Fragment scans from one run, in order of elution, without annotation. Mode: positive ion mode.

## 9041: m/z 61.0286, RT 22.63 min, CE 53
<peaks>
	61.0401/100
	61.0846/1
</peaks>

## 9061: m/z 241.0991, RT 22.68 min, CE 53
<peaks>
	116.0577/16
	127.0129/98
	128.0163/100
	223.0891/24
	241.1007/45
</peaks>

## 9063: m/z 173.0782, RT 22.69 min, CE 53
<peaks>
	64.3033/63
	85.0635/60
	86.0967/77
	108.2181/59
	113.1667/63
	131.4811/63
	173.0792/100
</peaks>

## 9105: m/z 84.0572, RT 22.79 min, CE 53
<peaks>
	56.0500/100
	63.0925/19
</peaks>

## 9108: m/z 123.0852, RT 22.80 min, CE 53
<peaks>
	57.9197/21
	69.0609/20
	80.0497/65
	96.0445/100
</peaks>

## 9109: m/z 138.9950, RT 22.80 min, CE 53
<peaks>
	75.8768/100
	96.2157/97
	101.4254/100
</peaks>

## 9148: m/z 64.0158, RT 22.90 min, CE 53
<peaks>
	50.9433/56
	54.8833/66
	58.1109/64
	64.0188/100
</peaks>

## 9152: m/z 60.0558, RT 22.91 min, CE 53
<peaks>
	60.0449/24
	60.0561/100
	60.0812/28
</peaks>

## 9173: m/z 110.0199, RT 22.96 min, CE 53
<peaks>
	56.0870/70
	75.1081/78
	82.0656/85
	101.0813/100
</peaks>

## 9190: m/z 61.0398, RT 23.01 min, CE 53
<peaks>
	61.0401/100
	61.0846/2
</peaks>

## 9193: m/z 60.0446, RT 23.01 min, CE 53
<peaks>
	60.0449/23
	60.0561/100
	60.0812/26
</peaks>

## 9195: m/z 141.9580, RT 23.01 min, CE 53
<peaks>
	64.0236/74
	72.3597/88
	80.9844/100
	84.6881/88
	94.5719/93
	101.8333/82
	137.4675/89
</peaks>

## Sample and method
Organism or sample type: Rattus norvegicus
Instrument: Thermo Q Exactive Orbitrap
This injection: material: serum; treatment: vehicle (saline); time: 3 weeks treatment; health: control (group housed); chromatography: HILIC; SeQuant ZIC-HILIC (150 x 2.1mm,5um)
Data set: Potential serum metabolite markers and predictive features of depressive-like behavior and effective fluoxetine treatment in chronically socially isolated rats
